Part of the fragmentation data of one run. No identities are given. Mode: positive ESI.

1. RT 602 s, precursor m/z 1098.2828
mz 307.2667 intensity 1000
mz 308.2699 intensity 224
mz 133.0879 intensity 160
mz 177.1143 intensity 85
mz 309.2809 intensity 73
mz 89.0616 intensity 47
mz 263.2400 intensity 43
mz 351.2951 intensity 33
mz 335.2986 intensity 32

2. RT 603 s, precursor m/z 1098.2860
mz 307.2666 intensity 1000
mz 308.2703 intensity 217
mz 133.0875 intensity 162
mz 177.1141 intensity 80
mz 309.2794 intensity 74
mz 89.0613 intensity 53
mz 263.2408 intensity 36
mz 351.2941 intensity 34
mz 335.2975 intensity 31

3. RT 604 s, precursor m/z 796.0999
mz 307.2666 intensity 1000
mz 308.2698 intensity 224
mz 133.0878 intensity 125
mz 184.0751 intensity 93
mz 309.2789 intensity 76
mz 89.0617 intensity 58
mz 177.1144 intensity 49
mz 245.2291 intensity 40
mz 263.2390 intensity 37

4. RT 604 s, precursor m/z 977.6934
mz 307.2667 intensity 1000
mz 308.2707 intensity 213
mz 133.0878 intensity 180
mz 309.2813 intensity 137
mz 177.1144 intensity 92
mz 283.2655 intensity 64
mz 89.0622 intensity 57
mz 263.2397 intensity 50
mz 239.1518 intensity 39
mz 195.1251 intensity 39
mz 283.1789 intensity 37
mz 245.2297 intensity 35
mz 351.2941 intensity 32
mz 310.2871 intensity 31

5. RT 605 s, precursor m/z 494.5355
mz 494.5348 intensity 1000
mz 88.0778 intensity 274
mz 492.3904 intensity 220
mz 492.5199 intensity 61
mz 226.0880 intensity 34
mz 478.5035 intensity 27
mz 100.0751 intensity 21
mz 232.1461 intensity 21
mz 228.1416 intensity 17
mz 85.1033 intensity 16
mz 231.1384 intensity 14
mz 70.0681 intensity 13
mz 71.0898 intensity 13
mz 89.0799 intensity 11
mz 227.0954 intensity 11
mz 229.1236 intensity 11

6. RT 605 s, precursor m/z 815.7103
mz 184.0755 intensity 1000
mz 307.2667 intensity 604
mz 308.2704 intensity 134
mz 133.0880 intensity 80
mz 185.0787 intensity 58
mz 815.7093 intensity 50
mz 177.1142 intensity 37
mz 309.2786 intensity 34
mz 89.0618 intensity 30

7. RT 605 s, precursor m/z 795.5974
mz 307.2668 intensity 1000
mz 308.2698 intensity 241
mz 133.0878 intensity 155
mz 309.2794 intensity 82
mz 89.0621 intensity 65
mz 177.1149 intensity 61
mz 184.0761 intensity 51
mz 263.2393 intensity 50
mz 245.2293 intensity 40
mz 311.2994 intensity 38
mz 195.1257 intensity 36

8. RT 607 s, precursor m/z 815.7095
mz 184.0755 intensity 1000
mz 307.2668 intensity 565
mz 308.2701 intensity 116
mz 133.0879 intensity 69
mz 185.0784 intensity 58
mz 815.7092 intensity 47
mz 309.2785 intensity 34
mz 177.1144 intensity 31

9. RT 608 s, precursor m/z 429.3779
mz 165.0931 intensity 1000
mz 205.1248 intensity 212
mz 166.0966 intensity 109
mz 191.1085 intensity 79
mz 177.0934 intensity 72
mz 149.0980 intensity 61
mz 429.3781 intensity 56
mz 164.0853 intensity 42
mz 137.0986 intensity 42
mz 163.1137 intensity 36
mz 206.1281 intensity 33

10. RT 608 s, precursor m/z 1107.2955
mz 307.2668 intensity 1000
mz 308.2701 intensity 203
mz 133.0876 intensity 133
mz 177.1142 intensity 74
mz 309.2794 intensity 70
mz 89.0617 intensity 38
mz 351.2939 intensity 38
mz 263.2400 intensity 35

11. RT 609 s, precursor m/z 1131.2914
mz 307.2668 intensity 1000
mz 308.2702 intensity 215
mz 133.0876 intensity 133
mz 177.1145 intensity 79
mz 309.2794 intensity 64
mz 1129.2755 intensity 60
mz 1128.7736 intensity 55
mz 1129.7784 intensity 45
mz 89.0617 intensity 42
mz 351.2924 intensity 40
mz 263.2395 intensity 32
mz 289.2558 intensity 32

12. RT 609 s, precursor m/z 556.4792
mz 165.0933 intensity 1000
mz 556.4781 intensity 774
mz 140.1086 intensity 454
mz 554.4619 intensity 404
mz 128.1092 intensity 401
mz 539.4787 intensity 257
mz 454.3732 intensity 238
mz 469.4109 intensity 236
mz 166.0965 intensity 178
mz 455.3777 intensity 132
mz 203.1107 intensity 124
mz 273.1767 intensity 102
mz 205.1254 intensity 98
mz 540.4792 intensity 86
mz 86.0982 intensity 85
mz 189.0946 intensity 74
mz 141.1110 intensity 64
mz 470.4143 intensity 60
mz 201.0928 intensity 48
mz 112.1129 intensity 46
mz 467.3914 intensity 44
mz 191.1096 intensity 42
mz 113.0854 intensity 38
mz 538.4690 intensity 36
mz 188.0729 intensity 35
mz 541.4693 intensity 35
mz 426.3610 intensity 34
mz 274.1744 intensity 34
mz 553.5786 intensity 34
mz 429.3727 intensity 30

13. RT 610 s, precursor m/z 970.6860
mz 307.2667 intensity 1000
mz 308.2702 intensity 211
mz 133.0877 intensity 187
mz 309.2808 intensity 128
mz 177.1140 intensity 97
mz 89.0618 intensity 65
mz 283.2668 intensity 65
mz 263.2406 intensity 46
mz 239.1518 intensity 44
mz 283.1792 intensity 39
mz 245.2292 intensity 34
mz 351.2936 intensity 30

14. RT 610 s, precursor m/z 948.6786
mz 307.2668 intensity 1000
mz 308.2699 intensity 221
mz 133.0874 intensity 195
mz 309.2815 intensity 157
mz 177.1150 intensity 88
mz 263.2394 intensity 78
mz 89.0619 intensity 65
mz 245.2284 intensity 52
mz 283.2671 intensity 48
mz 239.1515 intensity 37
mz 283.1775 intensity 36
mz 351.2932 intensity 35
mz 195.1258 intensity 34
mz 310.2840 intensity 34

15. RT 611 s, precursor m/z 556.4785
mz 165.0933 intensity 1000
mz 556.4800 intensity 845
mz 140.1089 intensity 440
mz 454.3714 intensity 377
mz 128.1089 intensity 364
mz 539.4772 intensity 321
mz 554.4641 intensity 309
mz 455.3809 intensity 156
mz 469.4093 intensity 156
mz 540.4789 intensity 144
mz 273.1748 intensity 132
mz 166.0972 intensity 94
mz 86.0986 intensity 88
mz 112.1141 intensity 83
mz 203.1098 intensity 80
mz 205.1220 intensity 71
mz 189.0944 intensity 71
mz 470.4102 intensity 68
mz 201.0936 intensity 63
mz 202.0970 intensity 63
mz 188.0734 intensity 46
mz 129.1129 intensity 44
mz 429.3813 intensity 43
mz 538.4660 intensity 42
mz 274.1856 intensity 40
mz 444.3637 intensity 38
mz 467.3926 intensity 37
mz 456.3869 intensity 33
mz 99.0701 intensity 31
mz 141.1086 intensity 31
mz 113.0859 intensity 31

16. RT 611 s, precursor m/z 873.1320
mz 307.2670 intensity 1000
mz 308.2703 intensity 215
mz 309.2809 intensity 156
mz 133.0876 intensity 152
mz 263.2402 intensity 68
mz 89.0616 intensity 59
mz 177.1144 intensity 57
mz 195.1252 intensity 48
mz 283.2679 intensity 45
mz 245.2285 intensity 44
mz 239.1512 intensity 35

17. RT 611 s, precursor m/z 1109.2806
mz 307.2670 intensity 1000
mz 308.2701 intensity 227
mz 133.0877 intensity 142
mz 177.1144 intensity 78
mz 309.2794 intensity 77
mz 1107.2634 intensity 47
mz 1106.7603 intensity 44
mz 89.0618 intensity 40
mz 351.2941 intensity 37
mz 1107.7633 intensity 31
mz 263.2409 intensity 31

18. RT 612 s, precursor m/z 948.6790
mz 307.2671 intensity 1000
mz 308.2700 intensity 214
mz 133.0877 intensity 163
mz 309.2817 intensity 124
mz 263.2397 intensity 93
mz 177.1142 intensity 83
mz 89.0617 intensity 56
mz 283.2662 intensity 48
mz 245.2282 intensity 48
mz 195.1258 intensity 36
mz 351.2937 intensity 34
mz 283.1789 intensity 33

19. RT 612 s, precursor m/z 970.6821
mz 307.2668 intensity 1000
mz 308.2706 intensity 213
mz 133.0876 intensity 186
mz 309.2811 intensity 110
mz 177.1141 intensity 84
mz 283.2654 intensity 66
mz 89.0620 intensity 60
mz 263.2402 intensity 56
mz 245.2296 intensity 39
mz 239.1517 intensity 36
mz 283.1788 intensity 36
mz 195.1260 intensity 35
mz 351.2940 intensity 33

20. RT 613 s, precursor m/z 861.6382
mz 307.2667 intensity 1000
mz 308.2704 intensity 206
mz 133.0876 intensity 115
mz 309.2800 intensity 105
mz 177.1144 intensity 59
mz 89.0618 intensity 54
mz 195.1255 intensity 50
mz 263.2406 intensity 50
mz 245.2293 intensity 37
mz 283.2670 intensity 34
mz 289.2580 intensity 30
mz 239.1509 intensity 30

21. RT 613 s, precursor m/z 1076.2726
mz 307.2668 intensity 1000
mz 308.2700 intensity 211
mz 133.0877 intensity 157
mz 177.1147 intensity 83
mz 309.2803 intensity 69
mz 263.2392 intensity 55
mz 89.0620 intensity 46
mz 239.1517 intensity 43
mz 245.2289 intensity 32

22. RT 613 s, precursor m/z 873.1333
mz 307.2669 intensity 1000
mz 308.2703 intensity 213
mz 309.2808 intensity 141
mz 133.0881 intensity 124
mz 177.1146 intensity 60
mz 263.2396 intensity 58
mz 89.0619 intensity 54
mz 195.1257 intensity 49
mz 245.2295 intensity 43
mz 283.2664 intensity 43
mz 239.1517 intensity 33

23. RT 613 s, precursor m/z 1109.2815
mz 307.2671 intensity 1000
mz 308.2704 intensity 217
mz 133.0880 intensity 135
mz 309.2790 intensity 73
mz 177.1146 intensity 69
mz 1107.2610 intensity 48
mz 1106.7606 intensity 45
mz 1107.7644 intensity 41
mz 89.0621 intensity 37
mz 351.2948 intensity 35
mz 263.2398 intensity 34
mz 289.2571 intensity 30

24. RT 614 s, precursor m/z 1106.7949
mz 307.2667 intensity 1000
mz 308.2707 intensity 218
mz 133.0881 intensity 130
mz 177.1143 intensity 70
mz 309.2792 intensity 68
mz 263.2393 intensity 40
mz 351.2938 intensity 37
mz 89.0618 intensity 33

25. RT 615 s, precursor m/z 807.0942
mz 307.2669 intensity 1000
mz 184.0755 intensity 269
mz 308.2705 intensity 225
mz 133.0879 intensity 72
mz 309.2796 intensity 57
mz 376.3262 intensity 56
mz 263.2408 intensity 51
mz 245.2297 intensity 43
mz 89.0623 intensity 42
mz 165.0940 intensity 39
mz 177.1148 intensity 38

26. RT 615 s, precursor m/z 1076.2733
mz 307.2670 intensity 1000
mz 308.2701 intensity 217
mz 133.0879 intensity 172
mz 177.1147 intensity 93
mz 309.2790 intensity 61
mz 89.0615 intensity 51
mz 263.2402 intensity 47
mz 239.1519 intensity 42
mz 245.2300 intensity 35
mz 351.2939 intensity 32
mz 289.2567 intensity 31

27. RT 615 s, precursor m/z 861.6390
mz 307.2668 intensity 1000
mz 308.2704 intensity 235
mz 133.0881 intensity 135
mz 309.2805 intensity 107
mz 177.1146 intensity 57
mz 263.2407 intensity 44
mz 245.2289 intensity 43
mz 89.0620 intensity 43
mz 195.1252 intensity 39
mz 351.2936 intensity 31

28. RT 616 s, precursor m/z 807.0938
mz 307.2671 intensity 1000
mz 184.0760 intensity 293
mz 308.2703 intensity 226
mz 133.0881 intensity 91
mz 309.2790 intensity 55
mz 376.3250 intensity 51
mz 245.2298 intensity 50
mz 263.2405 intensity 47
mz 165.0933 intensity 45
mz 177.1149 intensity 39
mz 185.0787 intensity 33
mz 89.0622 intensity 33
mz 95.0879 intensity 30

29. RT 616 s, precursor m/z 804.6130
mz 307.2671 intensity 1000
mz 184.0757 intensity 506
mz 308.2704 intensity 206
mz 133.0881 intensity 90
mz 263.2393 intensity 50
mz 309.2781 intensity 48
mz 376.3248 intensity 41
mz 245.2285 intensity 36
mz 165.0930 intensity 35
mz 177.1140 intensity 33
mz 89.0627 intensity 30

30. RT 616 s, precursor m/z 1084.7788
mz 307.2671 intensity 1000
mz 308.2708 intensity 219
mz 133.0879 intensity 156
mz 177.1142 intensity 84
mz 309.2791 intensity 72
mz 89.0617 intensity 47
mz 263.2408 intensity 44
mz 351.2942 intensity 39

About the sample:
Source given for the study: food metagenome
MS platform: maXis
Preparation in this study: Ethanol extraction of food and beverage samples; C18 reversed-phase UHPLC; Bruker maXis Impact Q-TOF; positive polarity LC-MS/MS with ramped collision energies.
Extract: ethanol
Method: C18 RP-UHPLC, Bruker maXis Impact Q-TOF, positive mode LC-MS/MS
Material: food and beverage
Title: Global Foodomics dataset 3500
Keywords: food
